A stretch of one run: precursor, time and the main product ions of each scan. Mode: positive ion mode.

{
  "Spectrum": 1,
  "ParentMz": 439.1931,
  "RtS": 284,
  "ions": [[85.0648, 224], [90.9744, 192], [128.9507, 184], [218.0582, 204], [261.1089, 294], [318.3323, 196], [333.1967, 196], [358.2162, 245], [373.2516, 232], [379.2206, 192], [388.1533, 249], [392.2845, 224], [404.9093, 188], [424.2235, 228], [431.1467, 228], [437.2249, 253], [437.2603, 277], [439.1915, 999]]
}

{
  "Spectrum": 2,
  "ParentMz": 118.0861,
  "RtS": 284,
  "ions": [[97.5315, 194], [118.0859, 999]]
}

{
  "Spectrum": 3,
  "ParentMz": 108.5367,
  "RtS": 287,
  "ions": [[87.0046, 390], [88.0218, 531], [97.5139, 523], [98.5111, 999]]
}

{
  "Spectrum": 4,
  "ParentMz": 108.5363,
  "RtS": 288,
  "ions": [[93.4311, 45], [96.0082, 368], [97.5159, 474], [98.5144, 999]]
}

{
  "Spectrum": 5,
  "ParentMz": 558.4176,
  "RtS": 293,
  "ions": [[97.0256, 584], [115.0760, 606], [117.0936, 674], [135.0786, 651], [135.1132, 584], [137.0636, 640], [175.1301, 606], [199.1108, 685], [209.1476, 763], [235.0966, 662], [240.1930, 707], [241.1398, 819], [253.1207, 606], [264.0853, 775], [357.1595, 618], [507.7564, 999], [523.0648, 618], [558.4139, 887]]
}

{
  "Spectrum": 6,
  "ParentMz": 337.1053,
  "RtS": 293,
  "ions": [[133.0897, 771], [158.0222, 585], [195.1446, 699], [203.1027, 542], [204.0103, 642], [235.0875, 985], [265.9915, 357], [279.9228, 728], [295.1617, 371], [303.2217, 999], [309.0582, 713], [319.1023, 642], [320.2895, 685], [328.7012, 927], [332.2501, 585], [335.2062, 357]]
}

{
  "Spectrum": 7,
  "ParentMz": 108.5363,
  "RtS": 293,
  "ions": [[81.9385, 422], [90.9497, 476], [98.5116, 999]]
}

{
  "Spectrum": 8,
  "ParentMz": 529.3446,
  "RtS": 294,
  "ions": [[113.0674, 267], [119.0832, 391], [123.1149, 341], [128.9619, 302], [135.0762, 326], [149.1076, 272], [185.0506, 247], [197.1380, 302], [220.0793, 267], [231.1385, 292], [250.8516, 307], [295.2025, 292], [301.1673, 351], [323.1847, 272], [475.2610, 297], [513.2538, 257], [527.3515, 297], [529.3483, 999]]
}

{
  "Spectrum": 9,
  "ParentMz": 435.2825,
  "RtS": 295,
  "ions": [[109.0992, 115], [135.0786, 86], [139.0509, 317], [153.1277, 70], [160.0881, 103], [167.1236, 104], [183.1034, 103], [193.1199, 85], [243.2156, 88], [301.1724, 73], [334.2243, 68], [345.7520, 89], [347.2878, 74], [351.1141, 86], [417.2668, 73], [433.2437, 70], [433.2969, 101], [435.2821, 999]]
}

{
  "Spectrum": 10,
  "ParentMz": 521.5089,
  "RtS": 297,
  "ions": [[111.0452, 620], [115.0803, 491], [147.0756, 568], [155.1045, 439], [161.0959, 508], [193.1614, 568], [202.1124, 672], [229.1423, 491], [323.1922, 551], [383.2730, 551], [398.2207, 474], [450.4492, 775], [462.2506, 456], [474.3129, 491], [485.3167, 508], [504.0231, 482], [519.2030, 525], [519.3325, 999]]
}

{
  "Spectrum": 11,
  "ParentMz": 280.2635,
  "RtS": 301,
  "ions": [[135.1179, 770], [139.0795, 966], [167.0799, 622], [175.1433, 458], [205.1250, 999], [221.0716, 884], [225.2380, 720], [248.8815, 508], [250.2445, 541], [255.9244, 589]]
}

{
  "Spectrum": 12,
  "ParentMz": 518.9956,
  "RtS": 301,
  "ions": [[170.9072, 465], [187.1444, 494], [201.0878, 494], [220.1385, 446], [259.0314, 669], [275.2100, 650], [290.8742, 427], [301.1725, 815], [363.2126, 446], [388.8194, 659], [389.2232, 475], [395.1245, 475], [423.2168, 592], [434.8406, 446], [455.3482, 436], [475.2529, 446], [517.2679, 766], [517.2992, 999]]
}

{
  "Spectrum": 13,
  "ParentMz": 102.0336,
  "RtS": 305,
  "ions": [[79.0180, 537], [88.0224, 999], [97.0256, 470], [100.0348, 537]]
}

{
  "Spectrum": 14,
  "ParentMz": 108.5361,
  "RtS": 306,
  "ions": [[86.9099, 868], [89.9627, 639], [90.9288, 999], [101.0414, 999]]
}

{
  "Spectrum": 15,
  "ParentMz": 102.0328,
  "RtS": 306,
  "ions": [[79.0156, 435], [88.0212, 999], [97.0352, 211], [97.0863, 54]]
}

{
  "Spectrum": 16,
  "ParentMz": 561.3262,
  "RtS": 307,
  "ions": [[104.1057, 724], [125.0948, 749], [139.1076, 824], [143.1078, 699], [159.0810, 861], [168.1118, 861], [173.0762, 737], [265.7484, 712], [287.1194, 724], [369.2372, 787], [401.2160, 924], [401.3089, 899], [525.3061, 999], [541.5109, 712], [543.3063, 699], [550.8725, 837], [558.7438, 974], [559.3210, 687]]
}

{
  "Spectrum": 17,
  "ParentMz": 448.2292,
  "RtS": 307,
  "ions": [[111.0430, 299], [119.0876, 282], [133.0646, 999], [143.1055, 277], [149.1320, 271], [157.0889, 266], [169.1237, 418], [237.1463, 315], [253.1744, 261], [275.1736, 418], [293.2080, 451], [297.1362, 939], [298.1337, 293], [351.1885, 304], [371.2569, 364], [415.3117, 266], [427.2545, 266], [431.2001, 418]]
}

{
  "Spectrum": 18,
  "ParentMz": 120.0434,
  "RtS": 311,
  "ions": [[84.9580, 999], [89.8818, 154]]
}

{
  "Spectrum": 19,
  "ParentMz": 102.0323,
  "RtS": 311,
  "ions": [[79.0185, 999], [88.0227, 917], [97.0283, 840], [98.0309, 351]]
}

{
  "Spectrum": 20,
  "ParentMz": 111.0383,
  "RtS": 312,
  "ions": [[79.0210, 678], [87.0022, 892], [88.0229, 749], [96.0686, 155], [97.0571, 523], [99.0116, 583], [102.0331, 939], [109.0329, 999]]
}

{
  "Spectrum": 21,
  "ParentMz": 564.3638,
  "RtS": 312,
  "ions": [[141.0536, 402], [187.1065, 298], [209.0961, 357], [223.0922, 422], [246.0797, 389], [267.1669, 370], [295.9721, 331], [313.2104, 350], [346.8253, 305], [359.3085, 292], [371.1870, 350], [389.2550, 357], [456.8388, 279], [505.2650, 324], [533.0286, 311], [561.2850, 344], [562.3383, 344], [564.3679, 999]]
}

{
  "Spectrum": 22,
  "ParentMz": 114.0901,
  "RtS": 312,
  "ions": [[83.0400, 200], [96.0803, 171], [114.0910, 999]]
}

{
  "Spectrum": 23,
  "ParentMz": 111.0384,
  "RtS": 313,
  "ions": [[77.9977, 166], [87.0046, 509], [88.0196, 238], [97.0297, 999], [99.0125, 256], [100.0051, 241], [106.0356, 211], [108.0196, 271], [109.0350, 320], [111.0390, 230]]
}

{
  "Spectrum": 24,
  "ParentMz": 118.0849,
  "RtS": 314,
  "ions": [[100.9737, 185], [100.9956, 155], [118.0863, 999]]
}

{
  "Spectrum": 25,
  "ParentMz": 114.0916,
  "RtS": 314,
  "ions": [[82.9350, 141], [114.0910, 999]]
}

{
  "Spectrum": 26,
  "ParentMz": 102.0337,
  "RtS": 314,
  "ions": [[79.0158, 296], [82.0197, 249], [84.9604, 263], [88.0238, 999], [97.0278, 617], [99.9297, 182], [100.0291, 129]]
}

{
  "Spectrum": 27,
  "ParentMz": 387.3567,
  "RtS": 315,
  "ions": [[155.1073, 223], [160.0950, 321], [162.0943, 197], [171.0999, 223], [183.0822, 159], [239.0887, 253], [245.0767, 159], [268.2633, 999], [268.3316, 210], [269.2663, 283], [269.3160, 180], [318.1449, 159], [327.1791, 180], [332.3269, 176], [363.1286, 227], [369.2189, 206], [385.1245, 201], [387.3564, 501]]
}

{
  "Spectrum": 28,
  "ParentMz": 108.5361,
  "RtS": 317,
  "ions": [[81.0700, 264], [86.0062, 198], [97.5159, 172], [98.5120, 999], [106.5172, 251]]
}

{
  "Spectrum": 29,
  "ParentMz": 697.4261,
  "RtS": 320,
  "ions": [[118.0920, 243], [209.1394, 321], [226.9542, 285], [236.1560, 321], [264.1860, 321], [272.9724, 264], [281.2154, 259], [291.1833, 336], [349.2362, 326], [370.9973, 295], [409.2579, 259], [429.1189, 331], [562.2985, 280], [608.2430, 243], [634.4004, 326], [661.3487, 259], [695.2902, 300], [697.4233, 999]]
}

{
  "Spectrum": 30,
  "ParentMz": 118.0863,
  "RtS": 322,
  "ions": [[97.9877, 170], [118.0865, 999]]
}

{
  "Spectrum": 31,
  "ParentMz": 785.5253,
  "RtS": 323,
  "ions": [[179.1095, 160], [214.1425, 199], [261.0770, 139], [268.2635, 999], [269.2620, 311], [283.0552, 160], [300.1250, 157], [348.1780, 181], [371.3271, 489], [372.3470, 133], [393.3022, 293], [413.2408, 145], [480.0588, 175], [489.1350, 163], [560.3578, 202], [618.8394, 172], [667.3794, 157], [771.5076, 142]]
}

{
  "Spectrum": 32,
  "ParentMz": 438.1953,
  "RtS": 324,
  "ions": [[123.1086, 301], [128.1035, 265], [134.1009, 208], [181.0837, 172], [220.0975, 217], [234.0648, 314], [236.2292, 230], [247.1256, 217], [292.0489, 199], [293.1847, 177], [334.8248, 221], [353.2972, 208], [393.2108, 190], [403.2434, 221], [417.1578, 181], [427.6827, 208], [436.2702, 203], [438.2003, 999]]
}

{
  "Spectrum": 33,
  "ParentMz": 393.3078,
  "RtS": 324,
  "ions": [[107.9624, 434], [126.0530, 418], [139.1102, 516], [149.0206, 450], [150.0318, 467], [153.1058, 540], [187.1555, 524], [217.0762, 410], [227.1275, 418], [268.2593, 532], [269.2657, 418], [271.2082, 516], [290.2552, 557], [291.2375, 704], [335.2832, 418], [359.2484, 720], [377.3304, 410], [393.3119, 999]]
}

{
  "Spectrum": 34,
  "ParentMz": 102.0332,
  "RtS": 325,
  "ions": [[79.0193, 999], [88.0219, 570], [93.9835, 122], [97.0336, 269]]
}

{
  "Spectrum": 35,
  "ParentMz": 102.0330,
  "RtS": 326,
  "ions": [[88.0219, 848], [97.0289, 999], [97.1218, 131]]
}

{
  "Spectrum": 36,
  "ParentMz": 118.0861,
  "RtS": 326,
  "ions": [[108.0968, 121], [118.0866, 999]]
}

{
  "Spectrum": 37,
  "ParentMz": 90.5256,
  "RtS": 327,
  "ions": [[88.0207, 999], [88.1189, 224]]
}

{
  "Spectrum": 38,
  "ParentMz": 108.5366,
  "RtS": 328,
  "ions": [[98.5093, 999]]
}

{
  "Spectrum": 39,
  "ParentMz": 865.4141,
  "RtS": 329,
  "ions": [[149.0812, 326], [155.0686, 999], [157.1989, 321], [173.0811, 310], [181.8549, 264], [217.1073, 414], [217.1347, 274], [280.1562, 264], [322.0571, 310], [325.1039, 285], [379.1785, 269], [390.1970, 321], [441.0691, 264], [441.2612, 362], [605.2654, 280], [617.1097, 280], [704.7415, 264], [829.4472, 280]]
}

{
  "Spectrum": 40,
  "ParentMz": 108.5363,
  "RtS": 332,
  "ions": [[90.9498, 461], [97.5130, 573], [98.0132, 531], [98.5111, 999], [99.9078, 272]]
}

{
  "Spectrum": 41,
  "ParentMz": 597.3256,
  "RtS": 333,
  "ions": [[113.0613, 568], [127.0795, 465], [153.1500, 456], [161.0178, 517], [219.1400, 456], [231.1300, 500], [246.0579, 629], [246.9911, 465], [250.0750, 508], [311.1238, 999], [311.1872, 474], [313.0697, 474], [407.9716, 500], [414.2516, 465], [492.9850, 474], [522.1066, 577], [595.3049, 568], [595.3389, 577]]
}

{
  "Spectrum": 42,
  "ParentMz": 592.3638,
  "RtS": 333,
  "ions": [[125.0950, 803], [160.9421, 568], [171.0972, 509], [189.0887, 744], [204.0986, 842], [227.1248, 999], [245.1388, 490], [246.1421, 558], [275.0388, 539], [282.0259, 568], [311.1259, 960], [312.2225, 548], [385.2530, 480], [400.1753, 568], [469.3174, 617], [571.4472, 598], [574.3402, 529], [578.1675, 500]]
}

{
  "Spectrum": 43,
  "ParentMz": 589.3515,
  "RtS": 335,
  "ions": [[120.9553, 289], [122.9651, 79], [156.0767, 93], [190.9493, 156], [208.9638, 124], [227.1293, 145], [284.1821, 86], [289.1034, 83], [289.1439, 999], [289.1917, 82], [292.9666, 82], [306.1771, 92], [332.1490, 89], [334.1846, 86], [341.1491, 101], [377.1564, 83], [508.9133, 92], [557.3309, 99]]
}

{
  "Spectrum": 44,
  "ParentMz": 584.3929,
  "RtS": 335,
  "ions": [[111.0432, 316], [169.0878, 246], [182.1150, 219], [187.1119, 234], [208.9638, 199], [227.1367, 254], [267.1615, 289], [270.9297, 250], [284.1875, 999], [285.1883, 261], [301.2072, 300], [390.6720, 242], [405.6819, 242], [409.1488, 195], [411.2626, 281], [415.9647, 304], [421.1012, 203], [570.3355, 316]]
}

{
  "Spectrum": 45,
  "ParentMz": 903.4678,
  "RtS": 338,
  "ions": [[221.1517, 505], [306.1795, 375], [307.1710, 297], [318.3079, 268], [337.1015, 999], [338.1323, 351], [384.7968, 274], [392.8089, 339], [405.0019, 392], [438.2847, 345], [463.2306, 315], [491.2389, 274], [589.3204, 291], [651.3002, 297], [711.2849, 404], [799.1107, 303], [807.2857, 297], [848.2286, 280]]
}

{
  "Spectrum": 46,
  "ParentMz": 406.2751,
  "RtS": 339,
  "ions": [[109.1015, 693], [134.9218, 470], [147.8991, 717], [201.1409, 729], [203.1626, 470], [215.1853, 729], [227.1281, 576], [228.1349, 658], [248.1799, 999], [300.2835, 717], [305.2021, 670], [337.1058, 705], [347.1588, 599], [361.2331, 493], [372.2580, 552], [373.1177, 552], [400.3426, 517], [404.2421, 611]]
}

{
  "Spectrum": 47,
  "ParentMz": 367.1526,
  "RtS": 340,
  "ions": [[155.0825, 128], [166.9727, 157], [185.2107, 125], [190.1263, 175], [199.1477, 218], [245.1530, 166], [264.1344, 192], [290.1462, 119], [321.1411, 140], [326.1695, 143], [326.2844, 119], [326.8987, 195], [349.2288, 137], [351.2527, 140], [353.0359, 128], [365.1240, 134], [365.2000, 157], [367.1499, 999]]
}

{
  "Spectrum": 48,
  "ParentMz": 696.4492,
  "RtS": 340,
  "ions": [[112.9641, 128], [158.0475, 182], [181.1587, 123], [183.1745, 543], [337.0042, 137], [340.2158, 999], [341.2216, 191], [342.2169, 303], [352.9686, 123], [371.1160, 144], [379.1466, 135], [382.1730, 141], [487.2728, 137], [519.1578, 139], [659.2952, 123], [684.3101, 137], [685.3870, 139], [694.4323, 139]]
}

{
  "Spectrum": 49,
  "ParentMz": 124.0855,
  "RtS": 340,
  "ions": [[100.0323, 999], [105.0024, 443]]
}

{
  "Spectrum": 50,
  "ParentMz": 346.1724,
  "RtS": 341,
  "ions": [[98.0684, 77], [109.1015, 68], [135.1158, 74], [139.8240, 65], [141.0655, 59], [144.9926, 112], [163.0022, 999], [163.0296, 107], [164.9991, 62], [181.0099, 160], [203.1173, 60], [206.1003, 68], [211.1018, 61], [237.2234, 74], [282.0461, 94], [293.2461, 75], [309.1672, 65], [346.1721, 134]]
}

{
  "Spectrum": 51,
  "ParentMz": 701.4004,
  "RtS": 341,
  "ions": [[160.9599, 164], [163.0016, 806], [181.0223, 175], [184.1733, 169], [204.0420, 196], [258.1432, 219], [336.9843, 190], [341.0448, 175], [345.1717, 999], [362.2049, 169], [367.1493, 561], [502.1558, 164], [510.3456, 164], [519.1633, 187], [667.3279, 216], [668.3508, 199], [683.3170, 178], [683.3693, 263]]
}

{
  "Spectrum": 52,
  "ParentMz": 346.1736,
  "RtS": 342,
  "ions": [[91.0523, 81], [113.0572, 94], [125.1307, 81], [163.0033, 999], [164.9964, 86], [181.0139, 125], [183.0957, 99], [223.1697, 91], [273.0284, 79], [293.2121, 64], [295.0634, 49], [302.0120, 72], [309.2057, 109], [312.2263, 76], [316.9370, 43], [317.6736, 59], [329.1996, 46], [346.1688, 130]]
}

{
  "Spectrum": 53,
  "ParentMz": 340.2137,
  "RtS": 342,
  "ions": [[80.9465, 250], [109.1015, 225], [158.0500, 205], [158.0775, 450], [178.1291, 210], [183.1717, 999], [184.1732, 245], [189.0204, 280], [194.2379, 220], [201.1444, 200], [249.2458, 380], [279.1953, 235], [282.1562, 265], [317.1806, 205], [321.1587, 255], [322.1606, 235], [323.2033, 260], [331.1789, 270]]
}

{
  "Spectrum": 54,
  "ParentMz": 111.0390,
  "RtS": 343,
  "ions": [[79.0158, 999], [87.0028, 703], [96.0092, 859], [97.0277, 760], [99.0116, 689]]
}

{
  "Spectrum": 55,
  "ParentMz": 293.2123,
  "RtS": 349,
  "ions": [[121.0986, 659], [132.0736, 556], [137.0964, 806], [147.0812, 693], [151.1140, 704], [152.0990, 432], [160.0683, 806], [162.1449, 625], [165.1253, 704], [222.2381, 216], [223.7580, 420], [226.1044, 443], [235.2008, 591], [260.1240, 999], [276.2007, 613], [276.2635, 806], [283.0151, 488]]
}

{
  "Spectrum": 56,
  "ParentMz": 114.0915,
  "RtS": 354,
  "ions": [[98.2556, 103], [114.0906, 999]]
}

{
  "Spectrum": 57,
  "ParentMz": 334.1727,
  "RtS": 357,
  "ions": [[129.0729, 235], [149.0633, 212], [150.0587, 95], [191.1116, 118], [239.2271, 121], [253.2149, 999], [254.2105, 169], [266.0473, 57], [277.0936, 195], [280.1164, 112], [295.1591, 37], [297.8805, 69], [317.2025, 121], [332.2074, 112]]
}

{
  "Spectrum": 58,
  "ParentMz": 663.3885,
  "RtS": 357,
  "ions": [[136.1067, 275], [195.1146, 294], [207.1633, 257], [229.1488, 280], [235.1947, 238], [237.0979, 345], [253.2127, 999], [254.2280, 261], [287.0966, 322], [325.1651, 275], [333.1819, 523], [334.1705, 243], [355.1546, 681], [355.2019, 247], [355.2581, 257], [417.1703, 266], [563.3873, 290], [627.4249, 271]]
}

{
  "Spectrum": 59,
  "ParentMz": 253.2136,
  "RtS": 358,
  "ions": [[83.0872, 791], [97.1022, 999], [111.1167, 916], [112.0827, 722], [121.1315, 264], [133.1038, 652], [136.0673, 514], [139.1126, 486], [143.1034, 569], [151.1468, 694], [156.0719, 736], [181.1588, 583], [218.2318, 666], [219.2109, 417], [220.9804, 763], [236.2019, 569], [242.1168, 902]]
}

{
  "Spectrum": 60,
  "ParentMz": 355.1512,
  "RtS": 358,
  "ions": [[77.0089, 142], [90.9746, 172], [125.1063, 193], [139.0798, 169], [142.9414, 166], [164.1204, 118], [168.8554, 148], [235.2009, 145], [243.1418, 139], [266.2160, 151], [277.2260, 151], [311.0472, 130], [319.0072, 250], [331.1907, 163], [332.1929, 139], [339.1861, 151], [353.2563, 175], [355.1539, 999]]
}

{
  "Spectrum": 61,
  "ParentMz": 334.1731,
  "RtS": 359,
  "ions": [[83.0962, 135], [105.0330, 148], [107.0658, 91], [149.0595, 197], [209.8502, 111], [215.1591, 91], [253.2130, 999], [254.0045, 114], [254.2137, 235], [254.3119, 23], [261.1190, 88], [315.1946, 93], [319.2061, 75], [322.0502, 104], [332.1857, 140]]
}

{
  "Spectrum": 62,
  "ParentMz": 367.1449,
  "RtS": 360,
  "ions": [[91.0617, 513], [189.1215, 486], [194.1604, 394], [241.1402, 330], [243.1664, 412], [252.2111, 596], [280.0797, 504], [287.1857, 394], [303.3538, 467], [304.8722, 156], [305.2229, 293], [349.1325, 550], [349.2472, 431], [351.2190, 440], [365.1323, 467], [365.2795, 394], [367.1398, 999]]
}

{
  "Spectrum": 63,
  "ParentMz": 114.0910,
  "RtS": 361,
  "ions": [[94.0452, 169], [114.0906, 999]]
}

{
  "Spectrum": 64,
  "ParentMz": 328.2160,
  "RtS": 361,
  "ions": [[127.1132, 999], [169.1991, 878], [174.9963, 999], [181.0784, 671], [195.1145, 964], [212.2124, 103], [215.0249, 775], [217.0147, 465], [229.8052, 327], [231.2268, 861], [236.1224, 723], [248.2551, 775], [251.0475, 930], [266.1640, 586], [295.1795, 844]]
}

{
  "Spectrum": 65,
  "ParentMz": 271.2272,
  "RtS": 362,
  "ions": [[82.0233, 366], [95.0873, 447], [111.1125, 162], [122.9654, 552], [123.0888, 601], [127.1088, 390], [158.1226, 390], [202.8937, 366], [235.0912, 398], [242.9187, 439], [253.2173, 536], [271.2235, 999]]
}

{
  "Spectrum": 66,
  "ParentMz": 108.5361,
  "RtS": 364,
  "ions": [[88.0220, 217], [96.0123, 313], [98.5126, 999], [99.5327, 230], [104.5934, 104], [106.6323, 187]]
}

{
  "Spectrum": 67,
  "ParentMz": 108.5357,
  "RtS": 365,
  "ions": [[95.0484, 294], [96.0102, 428], [98.5128, 999]]
}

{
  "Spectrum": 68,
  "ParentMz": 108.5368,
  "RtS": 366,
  "ions": [[95.5083, 397], [97.5160, 453], [98.5118, 999], [98.5632, 142]]
}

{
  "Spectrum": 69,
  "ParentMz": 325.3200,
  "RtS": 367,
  "ions": [[147.8581, 103], [152.0083, 431], [217.1407, 542], [269.1399, 370], [281.2943, 465], [284.2975, 327], [303.1704, 388], [306.9690, 215], [325.3195, 999]]
}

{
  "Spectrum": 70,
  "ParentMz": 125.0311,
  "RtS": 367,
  "ions": [[99.0236, 999]]
}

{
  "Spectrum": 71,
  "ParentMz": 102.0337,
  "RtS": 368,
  "ions": [[88.0213, 935], [88.4963, 511], [90.5371, 104], [91.5386, 575], [97.0295, 759], [99.5294, 999]]
}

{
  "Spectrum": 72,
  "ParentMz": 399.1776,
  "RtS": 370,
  "ions": [[142.9399, 198], [143.0724, 154], [159.1164, 59], [201.1698, 61], [225.1667, 103], [256.9912, 93], [282.1862, 78], [296.2931, 126], [298.2441, 78], [319.2200, 59], [338.8307, 133], [358.3257, 78], [359.0750, 124], [361.9626, 141], [379.3140, 89], [380.3484, 84], [397.2964, 207], [399.1761, 999]]
}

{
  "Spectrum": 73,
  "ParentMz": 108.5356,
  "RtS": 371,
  "ions": [[90.9461, 387], [97.5101, 373], [98.5117, 999], [100.3196, 91]]
}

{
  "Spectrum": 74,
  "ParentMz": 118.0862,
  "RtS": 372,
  "ions": [[99.9476, 161], [118.0858, 999]]
}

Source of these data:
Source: Homo sapiens
MS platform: maXis
Method: C18 positive ESI, maXis Q-TOF
Time: week 8.5
Clinical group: healthy
Treatment: personal products resumed
Material: skin swab, Arm
Study: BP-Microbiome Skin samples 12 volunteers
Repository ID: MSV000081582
